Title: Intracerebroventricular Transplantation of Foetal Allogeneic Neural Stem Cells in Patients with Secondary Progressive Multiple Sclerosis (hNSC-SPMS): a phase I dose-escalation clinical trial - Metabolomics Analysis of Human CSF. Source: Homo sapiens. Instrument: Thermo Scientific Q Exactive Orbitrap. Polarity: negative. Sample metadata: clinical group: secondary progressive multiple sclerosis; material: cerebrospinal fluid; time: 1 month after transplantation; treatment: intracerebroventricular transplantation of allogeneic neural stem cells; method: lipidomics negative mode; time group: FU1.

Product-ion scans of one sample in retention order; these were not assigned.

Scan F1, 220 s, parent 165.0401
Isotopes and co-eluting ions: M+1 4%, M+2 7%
149.0085:100 165.0400:18 92.9999:7 74.9893:5

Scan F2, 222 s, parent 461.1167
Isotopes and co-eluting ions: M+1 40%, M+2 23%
371.0661:100 89.0414:95 281.0159:25 339.0040:16 282.9969:11 445.0837:10 355.0334:8

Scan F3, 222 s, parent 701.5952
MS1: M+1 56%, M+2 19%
59.0124:100 641.5740:63 387.2758:30 389.7316:18 237.1270:17

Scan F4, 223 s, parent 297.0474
297.0474:100 149.0086:78 264.9861:33 159.8385:15 166.0512:14 196.7771:14 113.1013:13

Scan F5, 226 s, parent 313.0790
91.0206:100 92.9998:18 74.9893:12 223.0276:7

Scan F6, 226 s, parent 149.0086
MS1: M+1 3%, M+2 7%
149.0086:100 92.9999:8 65.9970:5 74.9893:5 88.0899:3 91.0285:3

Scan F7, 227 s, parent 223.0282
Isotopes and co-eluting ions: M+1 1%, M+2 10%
223.0280:100 92.9999:4 149.0085:4 74.9892:4 206.9966:2 61.9868:1 59.0123:1

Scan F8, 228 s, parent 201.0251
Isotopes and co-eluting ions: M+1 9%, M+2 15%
59.0124:100 201.0251:13 157.0347:5 159.0141:4

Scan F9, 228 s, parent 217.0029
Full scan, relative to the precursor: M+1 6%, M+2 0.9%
59.0124:100 174.9917:38 217.0025:16

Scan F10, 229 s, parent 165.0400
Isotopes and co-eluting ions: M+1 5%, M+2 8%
149.0085:100 165.0400:17 92.9999:6 74.9892:5

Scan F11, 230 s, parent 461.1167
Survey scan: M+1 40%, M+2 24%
371.0663:100 89.0414:88 281.0158:25 339.0010:14 445.0851:11 355.0350:6 282.9951:5

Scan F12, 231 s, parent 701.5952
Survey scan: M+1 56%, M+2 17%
59.0124:100 641.5749:73 497.3363:30 634.6624:28 148.8515:24 128.9003:24

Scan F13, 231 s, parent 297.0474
297.0486:100 149.0086:66 264.9847:44 281.0151:23 93.1189:18 88.0651:17 93.0637:15

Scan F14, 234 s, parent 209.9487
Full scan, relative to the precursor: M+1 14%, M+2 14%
61.9869:100 209.9487:32

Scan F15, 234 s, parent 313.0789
91.0207:100 92.9998:16 74.9893:11 223.0287:5

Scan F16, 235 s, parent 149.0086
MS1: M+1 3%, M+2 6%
149.0085:100 74.9894:7 93.0000:6 65.0130:5 65.9971:3

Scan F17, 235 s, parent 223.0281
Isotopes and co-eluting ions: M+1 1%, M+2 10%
223.0279:100 74.9893:4 92.9999:4 149.0084:3 206.9965:2 61.9868:1 59.0123:1

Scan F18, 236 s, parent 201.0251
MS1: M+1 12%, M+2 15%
59.0124:100 201.0253:14 159.0143:5 157.0347:4

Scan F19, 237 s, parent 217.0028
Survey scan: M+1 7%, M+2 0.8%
59.0124:100 174.9916:41 217.0025:14

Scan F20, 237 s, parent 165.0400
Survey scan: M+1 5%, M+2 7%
149.0085:100 165.0399:16 92.9999:7 74.9893:6 91.0207:4

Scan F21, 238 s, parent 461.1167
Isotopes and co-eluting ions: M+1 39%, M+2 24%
371.0660:100 89.0414:92 281.0160:31 339.0039:14 282.9952:8 445.0857:6 355.0350:6 461.1173:5 357.0140:4

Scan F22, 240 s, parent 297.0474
297.0465:100 149.0083:99 264.9858:53 232.8354:32 72.9990:28 192.0928:26 281.8768:26 94.0099:23 60.0519:21

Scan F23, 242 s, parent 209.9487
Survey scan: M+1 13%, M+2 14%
61.9869:100 209.9486:42

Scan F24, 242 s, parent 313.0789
91.0206:100 74.9893:10 92.9999:10 223.0282:6

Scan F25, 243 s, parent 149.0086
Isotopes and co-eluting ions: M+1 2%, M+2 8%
149.0086:100 65.0130:7 74.9893:7 93.0000:7 65.9971:5 81.9208:4

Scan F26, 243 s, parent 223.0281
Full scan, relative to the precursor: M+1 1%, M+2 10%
223.0279:100 92.9999:4 149.0084:4 74.9892:3 206.9971:3 61.9869:1 59.0122:1 114.8416:1 180.9398:1

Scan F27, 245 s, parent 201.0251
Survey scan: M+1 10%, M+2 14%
59.0124:100 201.0248:11 159.0139:5 157.0345:5

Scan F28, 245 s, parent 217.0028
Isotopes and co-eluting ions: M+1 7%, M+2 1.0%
59.0124:100 174.9916:37 217.0025:14

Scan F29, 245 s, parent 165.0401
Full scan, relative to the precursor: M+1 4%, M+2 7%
149.0085:100 165.0399:17 92.9999:7 74.9893:6 91.0206:5

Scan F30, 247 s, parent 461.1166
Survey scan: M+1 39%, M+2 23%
371.0658:100 89.0414:98 281.0161:33 339.0031:13 445.0848:9 355.0340:8 282.9963:5
